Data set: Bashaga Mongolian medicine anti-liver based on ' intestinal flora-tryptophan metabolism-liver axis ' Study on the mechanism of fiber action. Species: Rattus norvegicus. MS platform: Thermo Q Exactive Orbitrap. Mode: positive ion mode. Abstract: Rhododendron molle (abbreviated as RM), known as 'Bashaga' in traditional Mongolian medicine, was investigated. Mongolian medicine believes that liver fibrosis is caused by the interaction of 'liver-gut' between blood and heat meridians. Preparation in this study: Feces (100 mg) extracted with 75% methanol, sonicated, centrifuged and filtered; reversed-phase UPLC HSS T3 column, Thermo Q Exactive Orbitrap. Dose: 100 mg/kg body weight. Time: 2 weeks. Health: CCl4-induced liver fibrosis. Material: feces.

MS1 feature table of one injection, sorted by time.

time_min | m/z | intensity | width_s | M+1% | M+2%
8.33 | 181.1588 | 2.5e5 | 22 | - | -
8.33 | 111.1171 | 2.4e5 | 6 | - | -
8.33 | 105.0703 | 2.4e5 | 15 | - | -
8.33 | 195.1745 | 2.1e5 | 11 | - | -
8.33 | 371.2791 | 2.1e5 | 11 | - | -
8.33 | 287.2369 | 2.0e5 | 9 | - | -
8.33 | 203.1430 | 2.0e5 | 13 | - | -
8.33 | 227.1794 | 1.9e5 | 9 | - | -
8.33 | 405.2994 | 1.8e5 | 9 | - | -
8.33 | 469.2944 | 1.7e5 | 11 | - | -
8.33 | 235.2054 | 1.6e5 | 20 | - | -
8.37 | 407.3304 | 1.7e6 | 13 | 34 | -
8.37 | 277.2160 | 1.6e6 | 20 | 26 | -
8.37 | 221.1535 | 1.1e6 | 9 | - | -
8.37 | 466.3684 | 1.0e6 | 6 | - | -
8.37 | 360.3104 | 9.9e5 | 6 | - | -
8.37 | 367.3357 | 9.6e5 | 46 | - | -
8.37 | 231.1742 | 9.4e5 | 9 | - | -
8.37 | 487.3398 | 7.7e5 | 11 | - | -
8.37 | 258.2426 | 6.6e5 | 15 | - | -
8.37 | 173.1325 | 6.0e5 | 11 | - | -
8.37 | 119.0858 | 5.8e5 | 11 | - | -
8.37 | 343.2630 | 5.8e5 | 6 | - | -
8.37 | 716.4412 | 5.6e5 | 15 | 36 | -
8.37 | 191.1793 | 5.6e5 | 11 | - | -
8.37 | 320.1042 | 5.2e5 | 9 | - | -
8.37 | 301.2734 | 5.0e5 | 9 | - | -
8.37 | 383.2942 | 4.6e5 | 9 | - | -
8.37 | 247.1690 | 4.5e5 | 9 | - | -
8.37 | 539.3191 | 4.3e5 | 9 | - | -
8.37 | 179.1431 | 4.2e5 | 13 | - | -
8.37 | 465.3571 | 4.1e5 | 15 | - | -
8.37 | 407.3154 | 4.0e5 | 13 | - | -
8.37 | 471.2932 | 4.0e5 | 20 | - | -
8.37 | 275.2003 | 3.4e5 | 15 | - | -
8.37 | 377.3194 | 3.2e5 | 11 | - | -
8.37 | 185.1326 | 2.9e5 | 9 | - | -
8.37 | 431.2772 | 2.9e5 | 9 | - | -
8.37 | 329.2474 | 2.7e5 | 15 | - | -
8.37 | 261.1849 | 2.6e5 | 11 | - | -
8.37 | 389.2682 | 2.6e5 | 17 | - | -
8.37 | 213.1636 | 2.5e5 | 9 | - | -
8.37 | 165.1275 | 2.4e5 | 11 | - | -
8.37 | 199.1481 | 2.2e5 | 13 | - | -
8.37 | 108.5179 | 2.2e5 | 103 | - | -
8.37 | 453.2974 | 2.1e5 | 50 | - | -
8.37 | 171.1168 | 2.0e5 | 11 | - | -
8.37 | 193.1223 | 1.6e5 | 17 | - | -
8.37 | 191.1430 | 1.6e5 | 17 | - | -
8.40 | 295.2266 | 7.6e5 | 28 | 23 | -
8.40 | 528.4102 | 6.8e5 | 9 | - | -
8.40 | 418.2984 | 4.9e5 | 15 | - | -
8.40 | 317.2086 | 4.7e5 | 22 | - | -
8.40 | 265.1796 | 2.8e5 | 20 | - | -
8.44 | 608.4305 | 8.0e5 | 9 | 42 | -
8.44 | 429.3363 | 6.0e5 | 24 | 34 | -
8.44 | 482.3599 | 3.7e5 | 9 | - | -
8.44 | 168.0654 | 1.8e5 | 9 | - | -
8.47 | 440.3581 | 1.4e6 | 11 | - | -
8.47 | 484.3842 | 1.0e6 | 9 | - | -
8.47 | 377.2686 | 4.7e5 | 15 | - | -
8.47 | 445.3132 | 2.8e5 | 11 | - | -
8.47 | 201.2346 | 2.4e5 | 103 | - | -
8.47 | 786.4467 | 2.1e5 | 46 | - | -
8.47 | 195.9936 | 1.9e5 | 111 | - | -
8.47 | 251.2367 | 1.6e5 | 22 | - | -
8.51 | 396.3320 | 1.1e6 | 9 | - | -
8.51 | 441.2999 | 7.6e5 | 11 | - | -
8.51 | 221.1171 | 6.5e5 | 9 | - | -
8.51 | 373.2735 | 5.4e5 | 30 | - | -
8.51 | 379.3052 | 5.1e5 | 7 | - | -
8.51 | 401.2872 | 4.9e5 | 7 | - | -
8.51 | 471.3454 | 4.5e5 | 11 | 34 | -
8.51 | 161.0961 | 4.1e5 | 7 | - | -
8.51 | 312.2531 | 3.7e5 | 20 | - | -
8.51 | 413.2665 | 2.9e5 | 11 | - | -
8.51 | 431.3517 | 2.4e5 | 35 | - | -
8.51 | 630.4413 | 2.3e5 | 11 | - | -
8.51 | 459.3101 | 2.3e5 | 22 | - | -
8.51 | 140.9512 | 1.6e5 | 96 | - | -
8.55 | 330.2636 | 1.3e6 | 11 | - | -
8.55 | 335.2789 | 1.2e6 | 9 | - | -
8.55 | 341.2838 | 1.1e6 | 9 | - | -
8.55 | 439.3203 | 8.4e5 | 15 | - | -
8.55 | 291.2526 | 8.2e5 | 9 | - | -
8.55 | 313.2347 | 5.1e5 | 9 | - | -
8.55 | 357.2614 | 5.0e5 | 9 | - | -
8.55 | 352.3057 | 4.8e5 | 9 | - | -
8.55 | 197.1536 | 4.0e5 | 11 | - | -
8.55 | 369.3150 | 2.3e5 | 11 | - | -
8.55 | 269.2087 | 2.3e5 | 9 | - | -
8.55 | 130.1539 | 1.8e5 | 13 | - | -
8.58 | 464.3133 | 1.9e6 | 13 | 25 | -
8.58 | 355.1775 | 1.7e6 | 9 | - | -
8.58 | 351.2503 | 1.3e6 | 11 | 19 | -
8.58 | 357.1729 | 6.4e5 | 9 | - | -
8.58 | 396.2041 | 5.3e5 | 9 | - | -
8.58 | 322.2738 | 5.1e5 | 9 | - | -
8.58 | 311.2577 | 4.6e5 | 18 | - | -
8.58 | 314.2873 | 4.6e5 | 13 | - | -
